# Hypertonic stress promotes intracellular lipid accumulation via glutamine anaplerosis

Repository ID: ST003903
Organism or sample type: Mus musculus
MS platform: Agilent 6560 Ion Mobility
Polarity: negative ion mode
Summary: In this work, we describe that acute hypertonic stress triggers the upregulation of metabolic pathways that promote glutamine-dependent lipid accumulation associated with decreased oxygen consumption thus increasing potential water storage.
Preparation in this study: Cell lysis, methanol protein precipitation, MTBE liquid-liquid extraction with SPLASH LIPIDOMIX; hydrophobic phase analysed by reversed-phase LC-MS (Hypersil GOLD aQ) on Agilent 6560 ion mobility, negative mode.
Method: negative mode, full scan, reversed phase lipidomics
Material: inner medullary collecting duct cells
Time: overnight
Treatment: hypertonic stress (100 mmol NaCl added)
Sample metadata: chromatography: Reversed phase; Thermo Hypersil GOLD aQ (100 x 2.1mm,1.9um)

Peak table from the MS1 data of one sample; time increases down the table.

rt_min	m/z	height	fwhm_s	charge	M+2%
9.56	231.0868	8.3e3	8	-	-
9.56	666.5105	8.1e3	129	-	-
9.56	923.0567	7.8e3	238	-	-
9.56	315.1440	7.6e3	16	-	-
9.58	1253.7695	1.4e4	6	1	-
9.58	449.0154	1.1e4	251	-	-
9.58	723.0386	1.1e4	162	-	-
9.58	477.0200	1.1e4	83	-	-
9.58	555.0241	1.1e4	155	-	-
9.58	693.0362	1.1e4	326	-	-
9.58	679.0354	1.0e4	268	-	-
9.58	587.0269	1.0e4	328	-	-
9.58	605.0296	1.0e4	323	-	-
9.58	691.0362	1.0e4	320	-	-
9.58	677.0339	1.0e4	329	-	-
9.58	733.0407	1.0e4	321	-	-
9.58	673.0354	9.9e3	326	-	-
9.58	397.2061	9.8e3	7	-	-
9.58	859.0510	9.6e3	263	-	-
9.58	523.0215	9.5e3	258	-	-
9.58	813.0479	9.5e3	162	-	-
9.58	667.0349	9.5e3	323	-	-
9.58	831.0497	9.4e3	318	-	-
9.58	717.0405	9.4e3	327	-	-
9.58	425.0174	9.3e3	8	-	-
9.58	829.0488	9.0e3	201	-	-
9.58	833.0490	8.9e3	322	-	-
9.58	199.0003	8.4e3	131	-	-
9.58	845.0505	8.3e3	249	-	-
9.58	905.0546	8.3e3	318	-	-
9.58	345.1551	8.3e3	15	-	-
9.58	245.1027	8.2e3	6	-	-
9.58	887.0530	8.0e3	271	-	-
9.58	945.0590	8.0e3	240	-	-
9.58	909.0554	7.9e3	261	-	-
9.59	173.0453	1.3e4	13	-	-
9.59	347.0092	1.1e4	31	-	-
9.59	463.0169	1.1e4	65	-	-
9.59	669.0350	1.1e4	268	-	-
9.59	615.0304	1.1e4	215	-	-
9.59	689.0379	1.0e4	239	-	-
9.59	613.0281	1.0e4	324	-	-
9.59	645.0309	1.0e4	232	-	-
9.59	715.0394	1.0e4	326	-	-
9.59	459.0179	1.0e4	91	-	-
9.59	553.0247	1.0e4	183	-	-
9.59	849.0509	9.8e3	242	-	-
9.59	731.0400	9.8e3	237	-	-
9.59	771.0441	9.8e3	307	-	-
9.59	757.0426	9.5e3	317	-	-
9.59	637.0326	9.3e3	110	-	-
9.59	835.0493	8.9e3	320	-	-
9.59	915.0559	8.4e3	245	-	-
9.59	863.0523	8.1e3	323	-	-
9.59	857.0508	7.9e3	129	-	-
9.59	903.0545	7.9e3	322	-	-
9.61	565.0253	1.1e4	276	-	-
9.61	489.0187	1.1e4	236	-	-
9.61	663.0325	1.1e4	322	-	-
9.61	461.0182	1.0e4	329	-	-
9.61	695.0354	1.0e4	246	-	-
9.61	765.0434	1.0e4	318	-	-
9.61	791.0440	9.2e3	194	-	-
9.61	901.5434	9.1e3	8	-	-
9.61	441.0156	8.9e3	16	-	-
9.61	847.0501	8.6e3	324	-	-
9.61	919.0557	8.4e3	263	-	-
9.61	851.0500	8.4e3	323	-	-
9.61	897.0543	8.3e3	243	-	-
9.61	873.0520	8.3e3	305	-	-
9.61	943.0585	8.0e3	183	-	-
9.61	877.0529	7.7e3	323	-	-
9.63	655.0341	1.1e4	238	-	-
9.63	589.0294	1.1e4	198	-	-
9.63	573.0268	1.0e4	192	-	-
9.63	599.0267	1.0e4	349	-	-
9.63	753.0428	1.0e4	321	-	-
9.63	621.0326	9.7e3	335	-	-
9.63	251.0026	9.1e3	55	-	-
9.63	158.9769	8.8e3	15	-	-
9.63	801.0462	8.8e3	321	-	-
9.64	501.0211	1.2e4	334	-	-
9.64	509.0222	1.2e4	331	-	-
9.64	305.0062	1.1e4	15	-	-
9.64	495.0193	1.1e4	168	-	-
9.64	369.0334	8.2e3	5	-	-
9.66	497.0211	1.3e4	331	-	-
9.66	313.0043	1.1e4	4	-	-
9.66	707.0384	9.9e3	248	-	-
9.66	649.0319	9.3e3	329	-	-
9.68	263.0031	1.1e4	47	-	-
9.68	337.0272	7.9e3	4	-	-
9.71	579.0232	1.2e4	16	-	-
9.72	539.0244	1.0e4	335	-	-
9.72	266.9879	8.5e3	19	-	-
9.74	286.9985	1.4e4	32	-	-
9.74	273.0087	1.0e4	13	-	-
9.74	239.0593	8.7e3	6	-	-
9.76	317.0043	1.2e4	184	-	-
9.76	753.0458	7.7e3	6	-	-
